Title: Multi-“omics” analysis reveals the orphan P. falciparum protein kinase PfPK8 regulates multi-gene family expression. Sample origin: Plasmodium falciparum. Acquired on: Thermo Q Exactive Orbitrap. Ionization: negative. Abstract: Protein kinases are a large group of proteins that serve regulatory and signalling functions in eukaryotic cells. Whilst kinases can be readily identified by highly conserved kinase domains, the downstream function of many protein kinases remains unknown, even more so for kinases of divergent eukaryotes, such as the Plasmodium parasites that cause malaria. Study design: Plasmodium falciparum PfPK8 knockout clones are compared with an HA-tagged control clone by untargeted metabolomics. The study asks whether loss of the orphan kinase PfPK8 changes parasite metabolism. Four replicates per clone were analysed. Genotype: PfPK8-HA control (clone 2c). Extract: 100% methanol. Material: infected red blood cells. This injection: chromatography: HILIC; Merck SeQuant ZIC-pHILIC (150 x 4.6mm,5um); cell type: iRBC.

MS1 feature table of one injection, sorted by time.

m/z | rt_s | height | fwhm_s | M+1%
112.974 | 194 | 9.9e4 | 5 | -
112.999 | 194 | 5.8e4 | 15 | -
112.994 | 196 | 1.9e5 | 24 | -
112.977 | 197 | 2.0e5 | 6 | -
227.177 | 198 | 4.7e4 | 22 | -
137.941 | 199 | 7.0e4 | 109 | -
112.979 | 201 | 1.1e5 | 11 | -
255.261 | 205 | 4.9e4 | 48 | -
1008.736 | 210 | 8.3e4 | 17 | -
112.999 | 210 | 6.9e4 | 10 | -
982.718 | 210 | 5.4e4 | 8 | -
999.763 | 210 | 4.9e4 | 9 | 56
1040.796 | 211 | 5.1e4 | 7 | 66
112.996 | 212 | 1.5e5 | 8 | -
85.947 | 212 | 7.1e4 | 4 | -
987.754 | 213 | 6.6e4 | 8 | -
112.977 | 215 | 2.0e5 | 8 | -
86.285 | 215 | 9.2e4 | 9 | -
86.174 | 216 | 2.0e5 | 7 | -
766.476 | 216 | 9.4e4 | 10 | -
88.617 | 216 | 6.6e4 | 11 | -
88.393 | 217 | 1.7e5 | 9 | -
88.505 | 217 | 9.7e4 | 10 | -
818.507 | 217 | 8.7e4 | 4 | -
85.500 | 218 | 1.1e5 | 16 | -
458.281 | 218 | 1.1e5 | 5 | -
85.029 | 218 | 1.0e5 | 9 | -
85.503 | 219 | 3.9e5 | 15 | -
86.062 | 219 | 3.7e5 | 13 | -
459.289 | 219 | 3.2e5 | 15 | 64
765.472 | 219 | 3.1e5 | 11 | -
819.518 | 219 | 3.0e5 | 13 | 57
85.838 | 219 | 2.9e5 | 9 | -
741.469 | 219 | 2.4e5 | 11 | 61
86.174 | 219 | 2.4e5 | 13 | -
717.472 | 219 | 2.4e5 | 15 | -
85.947 | 219 | 2.3e5 | 15 | -
791.486 | 219 | 2.3e5 | 11 | 47
731.487 | 219 | 2.2e5 | 13 | -
112.994 | 219 | 2.2e5 | 7 | -
781.498 | 219 | 2.1e5 | 14 | -
489.277 | 219 | 2.0e5 | 7 | -
112.979 | 219 | 2.0e5 | 6 | -
473.282 | 219 | 1.6e5 | 10 | -
85.614 | 219 | 1.6e5 | 8 | -
85.724 | 219 | 1.6e5 | 10 | -
85.278 | 219 | 1.3e5 | 9 | -
86.059 | 219 | 1.2e5 | 10 | -
1036.770 | 219 | 6.8e4 | 12 | -
127.077 | 219 | 5.9e4 | 10 | -
85.390 | 219 | 5.8e4 | 10 | -
87.618 | 220 | 1.7e5 | 4 | -
729.470 | 220 | 1.4e5 | 6 | -
449.249 | 220 | 1.2e5 | 6 | -
90.172 | 220 | 1.1e5 | 5 | -
712.486 | 220 | 5.8e4 | 10 | -
465.304 | 221 | 4.4e5 | 15 | -
91.021 | 221 | 1.4e5 | 6 | -
724.492 | 222 | 2.1e5 | 9 | -
755.487 | 222 | 2.0e5 | 10 | -
725.497 | 222 | 1.9e5 | 7 | -
461.250 | 222 | 1.7e5 | 6 | -
89.836 | 222 | 9.9e4 | 6 | -
462.256 | 222 | 8.8e4 | 9 | -
417.263 | 223 | 3.9e5 | 11 | -
1037.779 | 223 | 1.7e5 | 6 | -
402.746 | 223 | 1.3e5 | 14 | -
95.729 | 223 | 7.3e4 | 9 | -
96.065 | 223 | 6.1e4 | 13 | -
800.549 | 223 | 2.9e5 | 20 | 65
1010.750 | 223 | 2.3e5 | 12 | -
294.181 | 223 | 1.9e5 | 8 | -
474.256 | 223 | 1.8e5 | 12 | -
737.495 | 223 | 1.7e5 | 4 | 99
466.308 | 223 | 1.6e5 | 8 | -
471.289 | 223 | 1.4e5 | 8 | -
385.753 | 223 | 7.5e4 | 9 | -
810.610 | 223 | 6.7e4 | 10 | -
672.470 | 224 | 2.7e5 | 10 | -
645.451 | 224 | 2.5e5 | 11 | -
90.172 | 224 | 2.3e5 | 7 | -
732.487 | 224 | 2.1e5 | 12 | -
406.269 | 224 | 2.1e5 | 16 | -
95.954 | 224 | 2.0e5 | 5 | -
92.952 | 224 | 1.9e5 | 13 | -
722.491 | 224 | 1.5e5 | 9 | -
90.061 | 225 | 4.4e5 | 15 | -
426.968 | 225 | 4.2e5 | 9 | -
378.745 | 225 | 3.3e5 | 9 | -
695.466 | 225 | 2.3e5 | 12 | -
698.484 | 225 | 2.1e5 | 7 | -
669.451 | 225 | 1.8e5 | 11 | -
984.736 | 225 | 1.7e5 | 9 | -
92.728 | 225 | 1.6e5 | 7 | -
87.506 | 225 | 1.6e5 | 7 | -
165.020 | 225 | 1.6e5 | 5 | -
446.280 | 225 | 8.8e4 | 9 | -
92.837 | 225 | 7.8e4 | 14 | -
87.168 | 225 | 7.5e4 | 6 | -
87.281 | 225 | 7.3e4 | 7 | -
309.174 | 226 | 2.5e5 | 7 | -
780.483 | 226 | 2.4e5 | 14 | -
112.975 | 226 | 1.6e5 | 12 | -
724.989 | 226 | 1.4e5 | 6 | -
89.837 | 226 | 1.3e5 | 7 | -
89.948 | 226 | 6.7e4 | 7 | -
337.206 | 226 | 6.3e4 | 7 | -
957.716 | 226 | 6.1e4 | 9 | -
87.394 | 227 | 4.4e5 | 13 | -
701.511 | 227 | 3.9e5 | 13 | -
380.255 | 227 | 3.9e5 | 11 | -
390.745 | 227 | 3.7e5 | 14 | -
839.561 | 227 | 3.6e5 | 17 | -
386.761 | 227 | 2.5e5 | 7 | -
87.170 | 227 | 2.4e5 | 10 | -
90.173 | 227 | 2.2e5 | 7 | -
647.466 | 227 | 1.6e5 | 13 | -
87.391 | 227 | 1.3e5 | 10 | -
90.058 | 227 | 1.1e5 | 18 | -
325.205 | 227 | 1.0e5 | 9 | -
95.506 | 227 | 9.2e4 | 4 | -
86.946 | 227 | 7.5e4 | 7 | -
92.949 | 227 | 6.7e4 | 8 | -
91.022 | 228 | 3.9e5 | 10 | -
986.751 | 228 | 3.5e5 | 14 | -
1009.747 | 228 | 3.1e5 | 12 | -
909.551 | 228 | 2.3e5 | 12 | -
1007.732 | 228 | 2.3e5 | 6 | -
341.195 | 228 | 2.1e5 | 5 | -
183.012 | 228 | 1.6e5 | 5 | -
1033.746 | 228 | 9.1e4 | 6 | -
242.139 | 228 | 7.2e4 | 19 | -
831.503 | 229 | 4.4e5 | 15 | -
723.496 | 229 | 2.9e5 | 12 | -
983.733 | 229 | 2.7e5 | 12 | -
95.730 | 229 | 2.1e5 | 12 | -
847.534 | 229 | 2.1e5 | 9 | -
379.247 | 229 | 1.9e5 | 7 | -
1039.793 | 229 | 1.9e5 | 13 | -
87.729 | 229 | 1.8e5 | 10 | -
856.509 | 229 | 1.3e5 | 7 | -
95.842 | 229 | 7.5e4 | 15 | -
697.482 | 230 | 4.4e5 | 14 | -
87.618 | 230 | 3.2e5 | 14 | -
1012.768 | 230 | 3.1e5 | 16 | -
95.954 | 230 | 2.8e5 | 10 | -
431.033 | 230 | 2.8e5 | 20 | 36
112.977 | 230 | 2.6e5 | 5 | -
237.080 | 230 | 2.5e5 | 7 | -
702.518 | 230 | 2.3e5 | 6 | -
92.839 | 230 | 2.1e5 | 11 | -
464.096 | 230 | 2.0e5 | 23 | -
339.327 | 230 | 1.1e5 | 14 | -
95.506 | 230 | 7.5e4 | 5 | -
506.052 | 230 | 7.1e4 | 6 | -
374.064 | 231 | 3.0e5 | 25 | -
763.516 | 231 | 2.2e5 | 13 | -
89.043 | 231 | 1.8e5 | 21 | -
726.503 | 231 | 1.6e5 | 16 | -
165.057 | 231 | 6.2e4 | 15 | -
855.503 | 232 | 1.8e5 | 12 | -
250.145 | 232 | 1.8e5 | 12 | -
96.066 | 232 | 1.3e5 | 9 | -
331.264 | 232 | 9.6e4 | 8 | -
1035.763 | 232 | 9.2e4 | 21 | -
383.280 | 232 | 9.1e4 | 13 | -
329.270 | 233 | 4.4e5 | 22 | -
209.085 | 233 | 3.5e5 | 9 | -
307.264 | 233 | 3.0e5 | 12 | -
309.280 | 233 | 3.0e5 | 12 | -
327.234 | 233 | 1.7e5 | 10 | -
297.280 | 234 | 4.3e5 | 12 | -
484.276 | 234 | 3.8e5 | 11 | -
248.080 | 234 | 2.9e5 | 8 | -
301.217 | 234 | 2.9e5 | 12 | -
87.394 | 234 | 2.8e5 | 4 | -
866.570 | 234 | 2.7e5 | 5 | -
505.051 | 234 | 2.3e5 | 4 | -
369.266 | 234 | 9.8e4 | 10 | -
383.317 | 234 | 6.8e4 | 13 | -
295.264 | 235 | 3.0e5 | 14 | -
357.014 | 235 | 2.4e5 | 22 | -
353.270 | 235 | 1.5e5 | 11 | -
507.273 | 235 | 1.4e5 | 12 | -
254.221 | 235 | 2.5e5 | 11 | -
325.275 | 235 | 8.1e4 | 8 | -
207.088 | 235 | 7.9e4 | 6 | -
325.239 | 236 | 1.8e5 | 10 | -
301.041 | 236 | 6.2e4 | 21 | -
327.254 | 237 | 4.2e5 | 18 | 15
299.222 | 237 | 4.0e5 | 12 | 28
313.238 | 237 | 3.5e5 | 10 | -
447.085 | 237 | 3.1e5 | 23 | -
341.233 | 237 | 2.9e5 | 9 | -
251.096 | 237 | 2.4e5 | 7 | -
355.249 | 237 | 2.1e5 | 10 | -
497.289 | 237 | 2.0e5 | 10 | -
311.259 | 237 | 1.6e5 | 5 | -
327.217 | 238 | 3.6e5 | 7 | -
167.020 | 238 | 2.0e5 | 22 | -
